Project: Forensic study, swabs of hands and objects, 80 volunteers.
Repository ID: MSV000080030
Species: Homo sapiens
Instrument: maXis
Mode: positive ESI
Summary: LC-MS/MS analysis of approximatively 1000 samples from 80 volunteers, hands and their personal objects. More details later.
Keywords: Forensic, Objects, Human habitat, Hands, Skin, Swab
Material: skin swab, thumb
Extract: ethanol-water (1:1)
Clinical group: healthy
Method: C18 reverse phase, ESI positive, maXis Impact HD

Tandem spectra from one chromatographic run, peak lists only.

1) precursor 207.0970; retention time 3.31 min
(207.0961, 999)|(151.0741, 160)|(176.1083, 141)|(177.0495, 137)|(125.0524, 131)|(89.0616, 129)|(196.0723, 127)|(155.0384, 121)|(189.8237, 119)|(191.0994, 117)|(109.0728, 115)|(113.0911, 115)|(125.9767, 115)|(149.0505, 108)|(198.0704, 106)|(167.0159, 102)|(121.1028, 98)|(149.1087, 96)

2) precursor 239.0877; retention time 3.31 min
(239.0876, 999)|(221.1159, 365)|(161.1342, 248)|(128.0107, 238)|(223.1194, 228)|(112.0766, 225)|(194.9938, 211)|(109.0998, 208)|(200.0927, 208)|(181.0831, 205)|(107.0887, 194)|(81.0683, 191)|(179.0957, 158)|(180.1080, 158)|(193.1081, 158)|(205.0552, 158)|(209.1661, 154)|(223.1462, 151)

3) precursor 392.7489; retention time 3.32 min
(177.1103, 999)|(133.0849, 736)|(89.0598, 544)|(124.0799, 541)|(166.0893, 492)|(210.1102, 421)|(384.7395, 343)|(131.0673, 340)|(391.2086, 275)|(102.0705, 257)|(155.0971, 247)|(215.1509, 247)|(188.1046, 241)|(359.0973, 238)|(144.0786, 235)|(190.1169, 232)|(75.9055, 226)|(362.2103, 226)

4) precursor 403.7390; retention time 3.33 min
(155.0994, 999)|(133.0833, 797)|(231.0969, 608)|(232.1346, 608)|(199.1281, 559)|(177.1200, 538)|(285.1607, 538)|(395.2177, 538)|(377.6987, 524)|(298.1659, 517)|(363.1871, 496)|(369.1822, 496)|(185.1476, 489)|(251.0814, 475)|(174.0768, 468)|(240.1192, 468)|(333.0803, 468)|(190.0813, 461)

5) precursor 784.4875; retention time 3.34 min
(784.4946, 999)|(133.0891, 495)|(291.1285, 426)|(381.1837, 352)|(463.2755, 352)|(300.0981, 348)|(342.6976, 334)|(307.1783, 330)|(781.7279, 330)|(115.0742, 295)|(697.8948, 295)|(352.0787, 291)|(283.0698, 287)|(304.0852, 287)|(395.2601, 287)|(547.9926, 287)|(782.3728, 287)|(278.1051, 282)

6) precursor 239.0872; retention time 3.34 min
(239.0842, 999)|(99.0858, 295)|(195.1382, 250)|(235.1275, 250)|(83.0835, 246)|(120.0202, 232)|(79.0584, 219)|(199.1266, 212)|(202.1252, 212)|(154.1166, 194)|(145.0970, 191)|(149.0408, 180)|(183.1003, 180)|(159.0065, 173)|(209.0397, 173)|(197.1092, 163)|(203.0986, 163)|(123.0752, 160)

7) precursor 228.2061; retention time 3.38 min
(149.0573, 999)|(211.0956, 922)|(105.0305, 639)|(129.0565, 215)|(207.0957, 209)|(106.0342, 200)|(173.8985, 200)|(184.1472, 197)|(211.1518, 194)|(105.9339, 191)|(129.0904, 188)|(155.0583, 188)|(111.0834, 184)|(191.2067, 184)|(183.0627, 181)|(196.0780, 181)|(213.1183, 178)|(111.1400, 175)

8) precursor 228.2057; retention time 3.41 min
(149.0586, 999)|(211.0961, 523)|(105.0328, 491)|(183.1470, 145)|(157.0823, 116)|(138.0444, 112)|(158.0929, 107)|(181.0377, 104)|(193.0970, 102)|(209.1203, 102)|(119.0900, 101)|(165.0514, 99)|(205.0582, 99)|(150.0641, 92)|(151.1035, 92)|(181.9482, 92)|(156.1414, 90)|(193.1308, 90)

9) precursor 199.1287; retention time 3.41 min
(199.1287, 999)|(183.1479, 523)|(156.1379, 152)|(156.0712, 94)|(184.1527, 88)|(184.9719, 84)|(181.0885, 82)|(160.9249, 78)|(176.0653, 78)|(186.0522, 77)|(176.9976, 70)|(83.0310, 69)|(155.9755, 68)|(161.1040, 68)|(115.9780, 66)|(126.0504, 65)|(105.0336, 62)|(114.0572, 62)

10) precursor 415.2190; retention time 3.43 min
(233.0765, 999)|(234.0801, 223)|(205.1300, 113)|(167.0683, 92)|(235.1303, 86)|(398.6738, 70)|(233.1296, 69)|(279.3261, 69)|(374.2172, 65)|(157.0970, 62)|(406.9523, 62)|(90.9948, 61)|(133.0779, 61)|(396.2365, 61)|(133.0955, 59)|(299.1618, 59)|(331.2250, 59)|(231.0906, 59)

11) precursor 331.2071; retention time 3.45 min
(331.2084, 999)|(329.1898, 195)|(202.1027, 121)|(313.1243, 109)|(190.1320, 102)|(109.1061, 89)|(225.1193, 85)|(310.0768, 80)|(322.2317, 78)|(97.1012, 77)|(143.1020, 76)|(255.8252, 76)|(263.1259, 76)|(312.0436, 75)|(123.0796, 68)|(128.1682, 68)|(153.0646, 68)|(315.1485, 68)

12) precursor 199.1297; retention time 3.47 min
(199.1322, 999)|(183.1532, 477)|(137.1421, 314)|(116.9714, 302)|(156.1420, 281)|(184.1322, 253)|(140.9582, 249)|(155.0782, 249)|(181.0966, 232)|(183.1349, 228)|(194.0458, 220)|(154.0772, 212)|(123.0753, 208)|(189.0715, 192)|(155.1005, 188)|(95.0535, 175)|(151.1744, 163)|(153.0894, 122)

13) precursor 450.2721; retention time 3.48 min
(133.0854, 999)|(89.0602, 815)|(199.1202, 521)|(177.1123, 417)|(155.0980, 396)|(221.1284, 324)|(448.2611, 207)|(135.0896, 198)|(235.1429, 182)|(80.0567, 179)|(74.9422, 175)|(127.0747, 172)|(299.1349, 168)|(433.2058, 168)|(333.1532, 163)|(429.6745, 163)|(90.0650, 161)|(318.1840, 158)

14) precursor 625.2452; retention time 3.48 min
(209.0750, 999)|(181.0469, 870)|(220.0482, 854)|(349.1644, 701)|(200.0704, 693)|(110.0384, 620)|(265.1357, 596)|(382.1044, 596)|(314.0981, 580)|(420.1842, 580)|(92.0580, 556)|(251.1343, 556)|(490.7206, 556)|(182.0583, 548)|(383.2321, 548)|(326.0867, 540)|(285.0871, 532)|(539.1225, 532)

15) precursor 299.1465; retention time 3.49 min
(299.1483, 999)|(283.1852, 684)|(155.1109, 493)|(210.1451, 469)|(139.0835, 462)|(205.1210, 456)|(283.1614, 444)|(269.0995, 432)|(289.1089, 432)|(227.1307, 413)|(238.1000, 413)|(116.0681, 407)|(276.1431, 407)|(145.0421, 401)|(197.0983, 401)|(248.1295, 401)|(297.1745, 395)|(122.8549, 389)

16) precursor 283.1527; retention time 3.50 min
(265.1406, 999)|(181.1208, 695)|(101.0586, 591)|(175.0383, 583)|(163.1518, 575)|(167.1729, 575)|(225.1674, 527)|(111.0458, 511)|(272.1277, 511)|(218.1533, 488)|(243.2284, 488)|(264.2077, 488)|(247.2473, 480)|(153.0870, 472)|(207.0215, 456)|(213.1180, 456)|(239.2301, 456)|(182.8962, 448)

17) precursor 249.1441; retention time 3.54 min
(249.1471, 999)|(196.0835, 175)|(105.0886, 137)|(158.0854, 124)|(235.0452, 120)|(203.0561, 116)|(239.1252, 116)|(231.1634, 113)|(113.0298, 109)|(190.1005, 107)|(208.0550, 107)|(113.0594, 101)|(133.0822, 94)|(140.1614, 94)|(227.0573, 88)|(178.0862, 86)|(114.8802, 83)|(236.0978, 83)

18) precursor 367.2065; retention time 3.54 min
(367.2052, 999)|(365.1903, 845)|(141.0879, 615)|(269.1480, 467)|(349.1948, 450)|(365.1385, 445)|(95.0515, 434)|(256.0702, 428)|(193.1357, 406)|(153.0302, 395)|(115.0763, 390)|(314.2211, 384)|(252.1061, 373)|(103.0405, 368)|(154.1215, 368)|(309.1184, 368)|(278.1846, 357)|(147.0840, 346)

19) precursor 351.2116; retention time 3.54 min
(351.2114, 999)|(235.0932, 625)|(317.2022, 378)|(309.2338, 365)|(232.1346, 348)|(109.0666, 313)|(138.1331, 308)|(251.1147, 291)|(349.1027, 291)|(290.2588, 287)|(333.1819, 287)|(129.0564, 282)|(89.0709, 278)|(91.0555, 269)|(167.1238, 269)|(311.0226, 265)|(202.1309, 261)|(203.1241, 261)

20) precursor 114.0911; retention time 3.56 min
(114.0903, 999)|(113.9618, 88)|(114.0531, 56)|(114.1231, 30)

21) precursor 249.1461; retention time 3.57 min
(119.9528, 999)|(166.0695, 938)|(203.0224, 926)|(165.9158, 901)|(204.1172, 889)|(109.1062, 816)|(232.0743, 816)|(231.1555, 707)|(99.0464, 670)|(147.8929, 633)|(131.0811, 609)|(241.0383, 609)|(175.1119, 572)|(222.1173, 560)|(193.0585, 548)|(143.0689, 536)|(189.1181, 536)|(203.0535, 536)

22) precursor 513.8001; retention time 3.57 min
(177.1065, 999)|(133.0838, 858)|(89.0604, 561)|(276.1512, 479)|(231.1576, 449)|(505.2972, 382)|(479.2642, 308)|(221.1359, 305)|(188.0984, 297)|(114.0658, 290)|(178.0625, 290)|(313.1019, 290)|(505.8028, 286)|(290.0662, 279)|(506.2902, 275)|(210.1192, 271)|(331.1679, 267)|(187.0652, 264)

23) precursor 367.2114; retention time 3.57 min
(367.2063, 999)|(365.1956, 513)|(251.1286, 349)|(206.1301, 293)|(202.1002, 282)|(314.1299, 275)|(303.1642, 271)|(317.1389, 267)|(146.0998, 264)|(323.0820, 252)|(183.0683, 238)|(223.1109, 238)|(360.2047, 238)|(117.0854, 234)|(339.2292, 234)|(138.0983, 230)|(350.2203, 230)|(102.0883, 227)

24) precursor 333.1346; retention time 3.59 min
(137.0603, 999)|(315.1134, 848)|(149.0606, 633)|(303.1380, 523)|(244.1250, 436)|(228.1390, 412)|(163.1111, 401)|(297.2037, 401)|(191.1044, 378)|(224.1273, 378)|(243.1166, 372)|(272.0979, 372)|(284.0943, 360)|(325.1431, 354)|(139.0506, 349)|(269.1775, 349)|(101.0635, 343)|(197.1353, 343)

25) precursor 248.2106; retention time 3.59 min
(248.2077, 999)|(152.0654, 234)|(230.1219, 231)|(207.0413, 212)|(237.0916, 203)|(147.1105, 200)|(238.1059, 198)|(153.0450, 192)|(239.0577, 192)|(171.0425, 186)|(215.0957, 186)|(229.1385, 186)|(180.9789, 183)|(185.0477, 183)|(221.0695, 183)|(84.0867, 172)|(212.1322, 164)|(85.0666, 161)

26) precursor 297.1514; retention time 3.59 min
(163.1618, 999)|(107.0849, 916)|(133.0657, 904)|(167.0700, 845)|(136.0849, 809)|(248.0354, 809)|(277.1314, 809)|(107.0499, 797)|(130.0929, 797)|(193.0860, 773)|(115.0935, 726)|(173.1182, 726)|(227.1282, 714)|(179.0984, 702)|(257.2458, 654)|(202.1055, 642)|(279.1281, 631)|(282.1643, 618)

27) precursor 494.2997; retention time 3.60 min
(492.3187, 999)|(133.0800, 683)|(188.1105, 683)|(428.2704, 623)|(164.1027, 589)|(151.1182, 580)|(226.9964, 563)|(271.1707, 563)|(383.1736, 563)|(451.1279, 563)|(312.0930, 546)|(313.0982, 529)|(425.7072, 529)|(291.1945, 521)|(451.2884, 521)|(267.1365, 512)|(225.0956, 504)|(256.1307, 504)

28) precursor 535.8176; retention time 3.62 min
(133.0855, 999)|(89.0577, 903)|(221.1356, 807)|(131.0672, 632)|(177.1126, 593)|(535.8195, 559)|(323.1427, 547)|(210.1163, 446)|(527.2651, 446)|(102.0680, 440)|(109.8443, 440)|(277.0482, 440)|(207.0639, 429)|(276.0565, 423)|(181.1204, 418)|(222.0990, 406)|(243.1658, 406)|(406.1466, 406)

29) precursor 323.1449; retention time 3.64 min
(323.1477, 999)|(167.1022, 446)|(223.8268, 434)|(237.1039, 427)|(97.0641, 421)|(276.1890, 421)|(270.1307, 415)|(227.1312, 408)|(291.1334, 408)|(215.1510, 396)|(219.0113, 396)|(193.0556, 390)|(211.0969, 390)|(263.1647, 390)|(176.1022, 383)|(272.1175, 383)|(127.0746, 364)|(132.0957, 364)

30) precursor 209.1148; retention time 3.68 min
(209.1154, 999)|(178.0677, 212)|(187.1275, 196)|(95.0516, 178)|(131.0924, 144)|(184.1240, 144)|(162.0085, 136)|(127.0785, 133)|(168.0478, 133)|(149.0556, 131)|(107.0890, 123)|(163.1085, 118)|(180.0121, 118)|(110.0717, 110)|(137.0885, 110)|(153.0958, 110)|(190.1307, 97)|(191.1435, 97)

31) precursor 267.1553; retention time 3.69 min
(127.0849, 999)|(256.8470, 654)|(141.0832, 645)|(207.1043, 618)|(267.1532, 618)|(213.1526, 581)|(230.1280, 572)|(151.0707, 563)|(245.0856, 563)|(209.1189, 554)|(246.0794, 545)|(95.0826, 536)|(165.1433, 527)|(82.0251, 518)|(119.0921, 518)|(181.0885, 518)|(231.1665, 500)|(169.1267, 490)

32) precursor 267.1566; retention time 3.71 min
(161.0586, 999)|(258.1454, 931)|(226.1616, 806)|(197.1205, 726)|(150.9667, 704)|(189.1288, 704)|(245.0452, 704)|(207.0356, 693)|(231.0547, 670)|(203.1384, 647)|(156.0724, 624)|(249.1444, 624)|(173.0921, 613)|(265.1938, 613)|(225.0837, 590)|(231.1031, 590)|(111.0751, 568)|(81.0307, 534)

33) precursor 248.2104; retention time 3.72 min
(248.2100, 999)|(123.1164, 150)|(185.1165, 112)|(237.1040, 84)|(217.1151, 80)|(229.0798, 76)|(97.1151, 75)|(143.0879, 69)|(241.0752, 69)|(129.1356, 66)|(155.0064, 63)|(203.1243, 61)|(204.9985, 60)|(219.1379, 60)|(229.1370, 60)|(181.0913, 58)|(225.0330, 48)|(121.1029, 47)

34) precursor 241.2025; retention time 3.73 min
(241.2010, 999)|(123.1182, 162)|(126.0638, 107)|(133.1053, 98)|(196.1755, 94)|(211.0970, 94)|(150.0692, 92)|(225.2090, 88)|(225.9315, 86)|(179.1384, 84)|(185.1207, 83)|(199.1660, 82)|(156.1395, 80)|(207.1015, 75)|(208.0953, 73)|(95.0845, 71)|(161.1242, 71)|(225.1553, 71)

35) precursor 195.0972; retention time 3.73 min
(176.0786, 999)|(185.0774, 613)|(135.1219, 529)|(135.0503, 512)|(177.0241, 512)|(138.0585, 437)|(149.1283, 437)|(177.1300, 420)|(136.0942, 411)|(167.1368, 403)|(166.9775, 386)

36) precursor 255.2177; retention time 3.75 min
(255.2176, 999)|(123.1163, 149)|(208.0580, 137)|(196.1741, 130)|(123.0665, 116)|(200.1097, 115)|(213.1265, 115)|(213.0510, 111)|(199.9747, 108)|(216.0793, 108)|(220.0835, 106)|(139.0717, 103)|(88.0774, 100)|(185.0504, 100)|(209.1606, 91)|(215.0374, 91)|(219.1320, 91)|(232.1196, 89)

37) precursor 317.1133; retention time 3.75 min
(317.1138, 999)|(150.0595, 584)|(259.1659, 560)|(185.0387, 524)|(107.0489, 483)|(249.0297, 423)|(149.0610, 415)|(315.1824, 415)|(98.9745, 375)|(193.1247, 375)|(260.0978, 359)|(219.0302, 338)|(158.9966, 310)|(97.0641, 290)|(193.9018, 286)|(315.2285, 286)|(121.1029, 278)|(133.0617, 278)

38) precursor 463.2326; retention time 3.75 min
(373.1735, 999)|(107.0481, 976)|(283.1694, 805)|(349.1792, 787)|(131.0466, 646)|(283.2238, 623)|(173.0564, 540)|(173.0902, 529)|(189.1217, 476)|(351.1246, 458)|(379.1761, 458)|(204.1057, 429)|(213.1254, 417)|(249.1104, 417)|(133.0640, 411)|(369.3734, 405)|(447.2511, 400)|(461.2605, 400)

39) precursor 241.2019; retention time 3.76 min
(241.2004, 999)|(163.0705, 516)|(196.0947, 489)|(143.0831, 417)|(233.1869, 395)|(153.1311, 384)|(123.1164, 373)|(121.1007, 351)|(141.1564, 351)|(225.1493, 329)|(189.1243, 324)|(139.0318, 313)|(163.1416, 307)|(229.0858, 302)|(92.0542, 291)|(221.1139, 280)|(177.0797, 274)|(155.0361, 263)

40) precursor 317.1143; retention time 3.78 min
(201.0979, 999)|(282.1675, 939)|(235.1062, 831)|(109.1040, 772)|(99.0463, 752)|(167.1033, 752)|(191.0226, 732)|(286.1014, 702)|(225.0627, 682)|(133.0817, 673)|(215.0764, 673)|(173.0162, 663)|(211.1258, 643)|(151.1157, 633)|(227.1211, 623)|(272.1798, 623)|(221.0399, 613)|(171.0347, 603)

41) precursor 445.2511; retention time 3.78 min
(445.2574, 999)|(280.0778, 905)|(177.1075, 749)|(89.0588, 672)|(221.1345, 616)|(427.2393, 516)|(189.1096, 505)|(191.0830, 494)|(223.1314, 483)|(133.0992, 477)|(210.1045, 444)|(173.1286, 433)|(164.0950, 427)|(181.1259, 427)|(197.0450, 422)|(217.0505, 411)|(411.2348, 405)|(256.1306, 400)

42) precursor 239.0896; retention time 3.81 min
(239.0892, 999)|(137.0629, 415)|(139.0412, 370)|(149.0749, 331)|(164.1104, 320)|(219.0172, 281)|(195.1161, 275)|(172.0684, 247)|(198.0957, 247)|(95.0884, 241)|(197.1065, 230)|(152.0826, 225)|(210.1824, 225)|(122.0278, 208)|(86.1204, 202)|(198.9724, 202)|(151.0791, 185)|(181.1234, 163)

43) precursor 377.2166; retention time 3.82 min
(375.1755, 999)|(359.2022, 990)|(245.1331, 934)|(213.1180, 796)|(98.0676, 694)|(336.2228, 684)|(359.2674, 675)|(137.0956, 666)|(175.0673, 666)|(339.1672, 666)|(189.1099, 657)|(375.2183, 638)|(217.1100, 629)|(203.0678, 620)|(208.0783, 620)|(242.1759, 620)|(263.1328, 592)|(225.1675, 583)

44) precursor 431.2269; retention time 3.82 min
(133.0831, 999)|(177.1107, 816)|(159.0820, 779)|(124.0800, 683)|(388.2617, 632)|(209.0746, 595)|(80.0523, 566)|(164.1055, 566)|(204.0946, 566)|(125.0976, 551)|(210.1365, 551)|(429.2530, 536)|(280.1115, 529)|(310.2839, 500)|(263.9525, 492)|(101.0986, 485)|(127.0770, 485)|(143.0690, 478)

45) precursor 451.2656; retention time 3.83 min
(451.2605, 999)|(177.1133, 874)|(124.0809, 476)|(349.2093, 413)|(166.0985, 324)|(188.1012, 310)|(437.1157, 284)|(449.2628, 284)|(265.8096, 269)|(287.1519, 269)|(445.2157, 269)|(111.0752, 265)|(251.1669, 262)|(244.1284, 258)|(277.0934, 258)|(335.1339, 258)|(189.0908, 254)|(356.2580, 254)

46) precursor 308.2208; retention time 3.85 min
(308.2198, 999)|(290.2133, 138)|(115.0752, 85)|(285.0771, 81)|(103.0749, 80)|(202.1227, 76)|(95.0826, 72)|(209.1118, 72)|(155.0114, 71)|(204.1730, 71)|(155.1129, 70)|(207.1245, 68)|(289.0859, 65)|(290.2036, 62)|(251.0943, 61)|(151.1012, 60)|(85.0648, 59)|(187.1495, 59)

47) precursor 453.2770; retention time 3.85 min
(453.2742, 999)|(451.2573, 636)|(133.0871, 471)|(155.0995, 444)|(89.0619, 302)|(401.2508, 283)|(393.1451, 280)|(103.0749, 276)|(193.1331, 276)|(167.0784, 272)|(175.0988, 272)|(181.0601, 272)|(259.1622, 272)|(363.1724, 272)|(99.0404, 264)|(145.0971, 264)|(413.2614, 264)|(451.1494, 264)

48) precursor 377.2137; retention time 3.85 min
(217.1468, 999)|(175.0830, 695)|(227.1337, 695)|(337.1565, 643)|(356.1603, 634)|(290.7065, 617)|(93.0736, 608)|(131.1221, 608)|(133.0733, 608)|(212.1063, 608)|(123.1195, 582)|(129.0927, 582)|(155.1104, 582)|(243.1540, 573)|(375.1683, 573)|(89.0598, 565)|(143.1022, 565)|(361.1561, 565)

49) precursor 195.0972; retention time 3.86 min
(195.0960, 999)|(136.0754, 344)|(171.0735, 283)|(108.9607, 240)|(152.0872, 236)|(175.0747, 222)|(121.0152, 190)|(177.1191, 175)|(138.0699, 161)|(183.0437, 154)|(161.0609, 129)|(143.0639, 57)

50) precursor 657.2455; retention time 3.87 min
(181.0466, 999)|(343.0977, 565)|(343.1501, 201)|(133.0653, 178)|(184.0752, 165)|(510.9697, 148)|(272.1205, 137)|(358.7002, 137)|(230.1428, 132)|(277.0649, 132)|(476.7642, 132)|(215.1304, 128)|(149.0598, 126)|(451.8454, 124)|(653.3705, 124)|(107.0506, 123)|(138.0232, 123)|(495.3147, 123)

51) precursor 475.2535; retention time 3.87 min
(177.1120, 999)|(89.0601, 782)|(133.0849, 552)|(167.0646, 504)|(245.1464, 437)|(284.1844, 402)|(219.1258, 376)|(210.1147, 371)|(450.7432, 336)|(315.0813, 318)|(287.1467, 309)|(125.0568, 301)|(196.0833, 301)|(380.1672, 296)|(207.0926, 292)|(378.1351, 292)|(164.1025, 287)|(232.1344, 287)

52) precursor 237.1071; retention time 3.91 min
(237.1061, 999)|(159.1116, 168)|(95.0863, 163)|(200.0306, 158)|(230.1667, 147)|(216.0526, 137)|(210.0466, 135)|(156.0522, 126)|(176.1468, 126)|(109.0706, 123)|(212.9549, 119)|(192.9945, 109)|(177.1216, 102)|(202.1617, 102)|(194.1091, 95)|(133.0844, 84)|(234.0159, 40)|(166.1178, 35)

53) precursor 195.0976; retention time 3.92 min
(133.1020, 999)|(151.1228, 759)|(137.0580, 611)|(101.0683, 509)|(155.0556, 500)|(135.1170, 472)|(159.0088, 444)|(135.0431, 407)|(195.1010, 388)|(136.0776, 333)

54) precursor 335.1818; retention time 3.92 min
(335.1778, 999)|(222.0752, 279)|(239.1495, 244)|(110.0340, 225)|(319.2885, 225)|(255.1005, 222)|(174.1316, 200)|(194.1157, 200)|(163.1235, 194)|(308.1053, 194)|(333.1534, 194)|(155.0828, 191)|(277.1508, 191)|(325.1389, 188)|(95.0863, 185)|(145.1063, 185)|(144.9603, 179)|(209.0710, 175)

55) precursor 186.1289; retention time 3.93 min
(163.1147, 999)|(186.1305, 844)|(181.1273, 525)|(145.1041, 274)|(99.0640, 216)|(127.0927, 158)|(167.1057, 143)|(102.0781, 119)|(162.0159, 119)|(146.1054, 113)|(97.0464, 102)|(169.0858, 102)|(128.0961, 100)|(182.1572, 100)|(97.9709, 97)|(147.0863, 95)|(180.0145, 95)|(122.0979, 93)

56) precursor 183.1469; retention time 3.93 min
(156.1373, 999)|(162.0564, 305)|(152.0431, 275)|(124.9879, 260)|(139.1100, 253)|(157.1450, 245)|(103.0787, 230)|(123.1148, 226)|(167.1083, 226)|(172.0551, 222)|(140.0437, 215)|(84.9565, 204)|(131.9700, 192)|(136.0731, 185)|(159.9654, 177)|(141.9562, 173)|(100.0716, 170)|(113.9552, 170)

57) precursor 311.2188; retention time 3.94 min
(135.0832, 999)|(275.2216, 960)|(265.1126, 933)|(156.0921, 921)|(151.0398, 908)|(193.1526, 881)|(207.1498, 881)|(109.0645, 868)|(100.0875, 855)|(293.2054, 841)|(152.1191, 828)|(119.0876, 802)|(202.1025, 802)|(143.0853, 789)|(227.1339, 789)|(269.0891, 789)|(125.1019, 776)|(127.0722, 776)

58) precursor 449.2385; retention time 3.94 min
(171.0969, 999)|(447.2823, 684)|(393.2316, 657)|(430.2026, 636)|(227.1268, 616)|(155.1299, 568)|(284.6840, 520)|(140.0743, 513)|(133.0523, 486)|(433.2217, 472)|(225.1251, 458)|(191.1295, 452)|(447.2526, 445)|(155.0755, 438)|(247.1342, 438)|(447.2202, 438)|(115.0741, 424)|(156.0722, 424)

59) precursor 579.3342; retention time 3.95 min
(240.1067, 999)|(566.3099, 888)|(577.2477, 657)|(568.2890, 623)|(337.1003, 615)|(165.0614, 606)|(167.0941, 606)|(85.0738, 589)|(304.0399, 581)|(446.2226, 572)|(300.0978, 546)|(309.2419, 546)|(223.1253, 538)|(86.0944, 529)|(381.1368, 529)|(564.1642, 529)|(569.2135, 529)|(145.1016, 521)

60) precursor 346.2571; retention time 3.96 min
(311.2184, 999)|(312.2326, 812)|(211.1727, 588)|(118.0840, 427)|(293.2100, 427)|(181.0910, 395)|(173.1311, 385)|(297.1881, 380)|(95.0824, 370)|(275.2005, 354)|(242.0914, 338)|(197.0616, 328)|(312.1031, 323)|(181.1177, 317)|(107.0828, 312)|(195.0770, 312)|(105.0722, 307)|(123.0768, 307)

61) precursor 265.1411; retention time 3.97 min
(220.0950, 999)|(222.0813, 788)|(207.0668, 775)|(81.0682, 658)|(238.2099, 647)|(263.0709, 623)|(111.0875, 576)|(219.1876, 576)|(255.9077, 564)|(149.0213, 540)|(187.1409, 529)|(226.0358, 529)|(243.1053, 529)|(235.0389, 517)|(205.1547, 493)|(241.0810, 493)|(200.0419, 482)|(203.1438, 435)

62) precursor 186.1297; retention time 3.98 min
(163.1141, 999)|(181.1251, 352)|(186.1311, 271)|(143.9958, 208)|(145.1057, 201)|(127.0879, 174)|(99.0591, 168)|(164.1160, 135)|(107.0760, 133)|(182.1256, 113)|(165.0614, 108)|(167.0253, 105)|(117.0766, 101)|(103.0525, 100)|(135.0871, 98)|(138.0373, 98)|(146.1043, 98)|(95.0999, 97)

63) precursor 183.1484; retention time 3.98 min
(156.1367, 999)|(183.1507, 595)|(157.1411, 438)|(86.0926, 404)|(118.0120, 365)|(99.0739, 359)|(109.0977, 354)|(97.9808, 331)|(111.0770, 320)|(125.0301, 314)|(141.8965, 314)|(154.0449, 298)|(140.0461, 292)|(149.0165, 292)|(181.0990, 292)|(98.9829, 281)|(130.1721, 275)|(137.0907, 264)

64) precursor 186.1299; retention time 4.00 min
(163.1115, 999)|(186.1324, 607)|(111.0777, 303)|(145.1070, 266)|(139.0757, 209)|(181.1232, 189)|(175.0803, 151)|(140.8449, 136)|(164.1224, 124)|(183.1005, 122)|(125.9828, 119)|(112.0778, 113)|(127.0901, 113)|(144.0067, 113)|(86.9859, 111)|(99.0632, 111)|(97.0446, 109)|(157.1135, 100)

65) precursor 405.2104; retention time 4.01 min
(387.1952, 999)|(231.1221, 461)|(227.1224, 385)|(217.1066, 366)|(213.1087, 342)|(157.0834, 320)|(403.2297, 301)|(214.1144, 296)|(228.1351, 296)|(245.1372, 284)|(232.1190, 258)|(370.1850, 258)|(131.0674, 191)|(388.2036, 191)|(263.0940, 175)|(143.1016, 172)|(222.1202, 172)|(250.1312, 165)

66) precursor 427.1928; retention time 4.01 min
(427.1961, 999)|(425.2166, 942)|(225.1111, 678)|(239.0813, 300)|(269.0929, 240)|(114.0488, 231)|(312.1520, 222)|(356.1077, 222)|(114.1061, 219)|(309.1747, 210)|(99.0523, 204)|(287.1719, 204)|(160.0517, 201)|(209.9347, 201)|(235.0728, 201)|(325.1576, 201)|(137.0909, 198)|(153.0574, 198)

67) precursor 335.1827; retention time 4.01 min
(167.0675, 999)|(193.1441, 758)|(126.0571, 740)|(309.0803, 740)|(231.1001, 694)|(221.0549, 685)|(317.0892, 666)|(126.0995, 629)|(97.0583, 610)|(150.0750, 610)|(95.0497, 601)|(153.1017, 601)|(178.0705, 583)|(241.1092, 583)|(87.0434, 573)|(315.7420, 564)|(155.1129, 546)|(202.1311, 546)

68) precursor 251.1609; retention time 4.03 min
(251.1611, 999)|(135.1104, 297)|(138.9218, 231)|(159.1145, 211)|(209.0601, 204)|(170.1262, 201)|(233.1688, 201)|(191.1025, 198)|(226.1767, 195)|(216.0912, 185)|(230.0980, 181)|(105.0683, 175)|(149.0556, 175)|(125.0926, 165)|(140.1357, 162)|(174.0954, 162)|(199.2390, 158)|(219.8861, 158)

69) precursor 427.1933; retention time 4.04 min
(427.1932, 999)|(425.2132, 877)|(425.2593, 279)|(227.1524, 225)|(89.0587, 192)|(267.0717, 192)|(366.2132, 192)|(267.0967, 186)|(239.1601, 184)|(199.1212, 181)|(375.2075, 179)|(136.0780, 174)|(311.7702, 171)|(99.0385, 169)|(123.0820, 169)|(233.0808, 166)|(117.0596, 164)|(202.1029, 164)

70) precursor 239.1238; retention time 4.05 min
(239.1220, 999)|(187.1141, 329)|(90.8793, 275)|(81.0666, 260)|(222.1617, 256)|(133.0962, 248)|(226.0661, 248)|(210.1162, 244)|(227.1164, 225)|(193.1303, 217)|(110.1052, 213)|(147.0528, 213)|(203.1385, 209)|(166.9981, 205)|(217.1063, 201)|(226.1737, 201)|(137.0001, 197)|(226.0900, 194)

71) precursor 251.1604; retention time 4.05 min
(241.0444, 999)|(223.1316, 874)|(153.0832, 812)|(111.0584, 787)|(84.0503, 749)|(140.1404, 712)|(85.0593, 699)|(229.1039, 662)|(206.0986, 649)|(245.0796, 624)|(136.1174, 575)|(169.1268, 575)|(235.1277, 562)|(169.0156, 550)|(249.3145, 537)|(175.1092, 525)|(149.0822, 487)|(191.0942, 450)

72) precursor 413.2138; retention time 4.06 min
(413.2125, 999)|(155.1015, 264)|(238.1500, 178)|(141.0550, 152)|(183.0198, 152)|(171.1006, 145)|(315.1065, 145)|(112.0788, 141)|(225.1136, 141)|(411.2084, 141)|(262.1211, 139)|(229.1009, 136)|(201.1206, 130)|(161.0940, 128)|(217.1268, 128)|(211.0826, 125)|(313.1933, 125)|(329.0910, 125)

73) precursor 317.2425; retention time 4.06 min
(317.2440, 999)|(198.1858, 679)|(236.0950, 430)|(297.1099, 401)|(231.0669, 349)|(310.1717, 339)|(149.0555, 325)|(281.2269, 325)|(299.1884, 296)|(243.0556, 287)|(304.1445, 287)|(189.0305, 282)|(251.1415, 282)|(248.0637, 277)|(237.1126, 268)|(242.0887, 268)|(253.1762, 268)|(266.1207, 268)

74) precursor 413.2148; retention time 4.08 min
(413.2132, 999)|(379.2491, 258)|(125.0923, 167)|(266.1007, 132)|(342.1565, 127)|(185.0744, 121)|(411.2276, 121)|(227.1325, 112)|(380.2330, 109)|(83.0471, 107)|(245.1475, 106)|(249.1790, 106)|(152.8407, 104)|(225.1311, 102)|(153.0817, 101)|(255.1038, 101)|(326.2009, 101)|(144.1143, 99)
